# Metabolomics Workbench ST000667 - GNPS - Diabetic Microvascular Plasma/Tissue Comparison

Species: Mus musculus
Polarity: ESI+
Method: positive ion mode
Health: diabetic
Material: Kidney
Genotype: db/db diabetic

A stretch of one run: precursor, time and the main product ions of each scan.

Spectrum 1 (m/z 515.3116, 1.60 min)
│ peak_mz │ intensity │
│ 86.097 │ 0.01 │
│ 104.108 │ 0.09 │
│ 162.947 │ 0.02 │
│ 163.022 │ 0.01 │
│ 184.075 │ 0.01 │
│ 210.969 │ 0.01 │
│ 222.023 │ 0.01 │
│ 236.985 │ 0.02 │
│ 240.028 │ 0.01 │
│ 240.100 │ 0.01 │
│ 283.265 │ 0.01 │
│ 313.280 │ 0.05 │
│ 346.970 │ 0.01 │
│ 374.948 │ 0.01 │
│ 419.187 │ 0.03 │
│ 419.268 │ 0.01 │
│ 431.193 │ 0.04 │
│ 449.190 │ 0.01 │
│ 449.200 │ 0.02 │
│ 475.201 │ 0.01 │
│ 475.237 │ 0.01 │
│ 478.256 │ 0.03 │
│ 478.327 │ 0.15 │
│ 485.779 │ 0.07 │
│ 513.662 │ 0.01 │
│ 515.312 │ 1.00 │

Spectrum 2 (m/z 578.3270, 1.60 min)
│ peak_mz │ intensity │
│ 104.108 │ 0.13 │
│ 124.999 │ 0.01 │
│ 146.982 │ 0.01 │
│ 164.979 │ 0.01 │
│ 184.076 │ 0.02 │
│ 221.005 │ 0.01 │
│ 403.201 │ 0.06 │
│ 419.260 │ 0.02 │
│ 433.216 │ 0.01 │
│ 437.257 │ 0.02 │
│ 437.328 │ 0.02 │
│ 449.016 │ 0.02 │
│ 459.250 │ 0.15 │
│ 462.276 │ 0.06 │
│ 462.297 │ 0.01 │
│ 471.184 │ 0.02 │
│ 478.324 │ 0.03 │
│ 480.289 │ 0.04 │
│ 480.310 │ 0.02 │
│ 516.652 │ 0.01 │
│ 518.324 │ 0.23 │
│ 519.244 │ 0.01 │
│ 520.347 │ 0.06 │
│ 526.305 │ 0.07 │
│ 526.343 │ 0.02 │
│ 560.352 │ 0.03 │
│ 569.168 │ 0.01 │
│ 578.328 │ 1.00 │

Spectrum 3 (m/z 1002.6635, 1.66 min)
│ peak_mz │ intensity │
│ 104.108 │ 0.02 │
│ 184.074 │ 0.01 │
│ 459.245 │ 0.02 │
│ 478.336 │ 0.02 │
│ 496.342 │ 0.21 │
│ 497.347 │ 0.02 │
│ 510.365 │ 0.01 │
│ 518.324 │ 0.13 │
│ 522.361 │ 0.02 │
│ 599.447 │ 0.01 │
│ 674.310 │ 0.19 │
│ 899.377 │ 0.01 │
│ 987.567 │ 0.01 │
│ 991.674 │ 0.54 │
│ 999.416 │ 0.01 │
│ 1002.659 │ 1.00 │

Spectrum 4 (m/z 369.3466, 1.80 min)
│ peak_mz │ intensity │
│ 59.063 │ 1.00 │
│ 109.103 │ 0.03 │
│ 309.291 │ 0.02 │
│ 324.320 │ 0.03 │
│ 327.084 │ 0.04 │
│ 333.321 │ 0.06 │
│ 334.282 │ 0.04 │
│ 334.295 │ 0.03 │
│ 334.310 │ 0.03 │
│ 351.285 │ 0.03 │
│ 351.324 │ 0.03 │
│ 352.291 │ 0.07 │
│ 369.347 │ 0.66 │

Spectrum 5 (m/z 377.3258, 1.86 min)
│ peak_mz │ intensity │
│ 57.074 │ 0.02 │
│ 59.062 │ 0.01 │
│ 71.087 │ 0.02 │
│ 89.062 │ 0.02 │
│ 98.977 │ 0.04 │
│ 133.087 │ 0.04 │
│ 172.944 │ 0.02 │
│ 195.034 │ 0.04 │
│ 195.123 │ 0.08 │
│ 196.915 │ 0.01 │
│ 214.954 │ 0.02 │
│ 256.964 │ 0.61 │
│ 274.975 │ 0.19 │
│ 292.979 │ 0.01 │
│ 316.978 │ 0.02 │
│ 317.026 │ 0.02 │
│ 317.171 │ 0.04 │
│ 319.193 │ 0.01 │
│ 342.242 │ 0.03 │
│ 359.301 │ 0.02 │
│ 377.322 │ 1.00 │

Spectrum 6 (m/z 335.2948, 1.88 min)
│ peak_mz │ intensity │
│ 55.056 │ 0.04 │
│ 57.077 │ 0.04 │
│ 95.065 │ 0.05 │
│ 97.067 │ 0.03 │
│ 109.105 │ 0.09 │
│ 123.081 │ 0.03 │
│ 123.115 │ 0.05 │
│ 149.129 │ 0.04 │
│ 195.035 │ 0.16 │
│ 256.968 │ 0.08 │
│ 274.937 │ 0.04 │
│ 274.970 │ 0.08 │
│ 306.288 │ 0.06 │
│ 317.284 │ 0.08 │
│ 335.290 │ 1.00 │

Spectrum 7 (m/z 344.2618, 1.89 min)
│ peak_mz │ intensity │
│ 83.086 │ 0.02 │
│ 109.098 │ 0.02 │
│ 152.063 │ 0.04 │
│ 153.073 │ 0.03 │
│ 215.027 │ 0.04 │
│ 233.039 │ 0.03 │
│ 240.270 │ 0.09 │
│ 251.049 │ 0.04 │
│ 281.275 │ 0.02 │
│ 285.274 │ 0.03 │
│ 291.273 │ 0.02 │
│ 298.261 │ 0.11 │
│ 309.280 │ 0.07 │
│ 326.299 │ 0.05 │
│ 327.079 │ 1.00 │
│ 327.232 │ 0.09 │
│ 327.287 │ 0.04 │
│ 344.261 │ 1.00 │

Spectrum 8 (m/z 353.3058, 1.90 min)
│ peak_mz │ intensity │
│ 59.064 │ 0.04 │
│ 67.056 │ 0.04 │
│ 81.072 │ 0.12 │
│ 83.090 │ 0.04 │
│ 95.088 │ 0.07 │
│ 97.104 │ 0.04 │
│ 121.109 │ 0.04 │
│ 123.118 │ 0.07 │
│ 137.135 │ 0.04 │
│ 146.875 │ 0.04 │
│ 148.889 │ 0.04 │
│ 159.117 │ 0.04 │
│ 209.153 │ 0.03 │
│ 232.983 │ 0.10 │
│ 250.988 │ 0.04 │
│ 293.000 │ 0.17 │
│ 301.289 │ 0.07 │
│ 307.296 │ 0.07 │
│ 311.019 │ 0.05 │
│ 317.275 │ 0.05 │
│ 317.289 │ 0.06 │
│ 319.295 │ 0.08 │
│ 335.257 │ 0.03 │
│ 335.294 │ 1.00 │
│ 336.280 │ 0.03 │
│ 336.324 │ 0.30 │
│ 336.349 │ 0.06 │
│ 353.309 │ 0.35 │

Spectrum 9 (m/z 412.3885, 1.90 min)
│ peak_mz │ intensity │
│ 59.063 │ 0.67 │
│ 60.058 │ 0.03 │
│ 95.083 │ 0.03 │
│ 100.114 │ 0.03 │
│ 109.103 │ 0.02 │
│ 135.116 │ 0.01 │
│ 149.025 │ 0.02 │
│ 161.133 │ 0.05 │
│ 181.157 │ 0.02 │
│ 217.017 │ 0.29 │
│ 218.023 │ 0.36 │
│ 218.046 │ 0.07 │
│ 250.955 │ 0.03 │
│ 293.007 │ 0.06 │
│ 352.044 │ 0.08 │
│ 359.290 │ 0.05 │
│ 371.224 │ 0.03 │
│ 377.305 │ 0.15 │
│ 377.340 │ 0.20 │
│ 395.191 │ 0.03 │
│ 395.320 │ 0.28 │
│ 395.361 │ 0.05 │
│ 412.390 │ 1.00 │

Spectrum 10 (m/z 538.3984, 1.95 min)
│ peak_mz │ intensity │
│ 104.110 │ 0.03 │
│ 125.002 │ 0.03 │
│ 181.028 │ 0.03 │
│ 184.074 │ 0.11 │
│ 240.097 │ 0.05 │
│ 286.108 │ 0.02 │
│ 376.319 │ 0.02 │
│ 397.293 │ 0.09 │
│ 435.239 │ 0.04 │
│ 462.309 │ 0.02 │
│ 478.189 │ 0.13 │
│ 480.312 │ 0.05 │
│ 480.343 │ 1.00 │
│ 496.200 │ 0.06 │
│ 520.319 │ 0.03 │
│ 538.397 │ 0.06 │

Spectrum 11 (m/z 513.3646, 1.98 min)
│ peak_mz │ intensity │
│ 86.098 │ 0.01 │
│ 104.109 │ 0.04 │
│ 105.112 │ 0.01 │
│ 116.968 │ 0.01 │
│ 124.999 │ 0.02 │
│ 127.004 │ 0.01 │
│ 148.888 │ 0.01 │
│ 184.075 │ 0.10 │
│ 185.076 │ 0.08 │
│ 186.078 │ 0.08 │
│ 187.075 │ 0.02 │
│ 195.036 │ 0.05 │
│ 232.982 │ 0.01 │
│ 319.196 │ 0.01 │
│ 327.196 │ 0.02 │
│ 329.307 │ 0.01 │
│ 330.296 │ 0.01 │
│ 494.362 │ 0.01 │
│ 495.349 │ 0.10 │
│ 510.354 │ 0.04 │
│ 513.362 │ 1.00 │

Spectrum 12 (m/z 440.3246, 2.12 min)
│ peak_mz │ intensity │
│ 59.063 │ 0.21 │
│ 62.062 │ 0.12 │
│ 75.044 │ 0.06 │
│ 99.046 │ 0.26 │
│ 149.022 │ 0.08 │
│ 255.161 │ 0.07 │
│ 256.966 │ 0.06 │
│ 266.284 │ 0.24 │
│ 267.290 │ 0.10 │
│ 268.291 │ 0.21 │
│ 286.299 │ 0.16 │
│ 299.295 │ 0.24 │
│ 319.958 │ 0.06 │
│ 320.194 │ 0.25 │
│ 338.208 │ 0.11 │
│ 359.271 │ 0.17 │
│ 379.260 │ 0.06 │
│ 380.235 │ 0.10 │
│ 381.297 │ 0.11 │
│ 387.330 │ 0.06 │
│ 397.272 │ 0.96 │
│ 405.268 │ 0.13 │
│ 405.294 │ 0.05 │
│ 405.340 │ 0.09 │
│ 422.302 │ 1.00 │
│ 423.234 │ 0.08 │
│ 423.310 │ 0.08 │
│ 423.337 │ 0.16 │
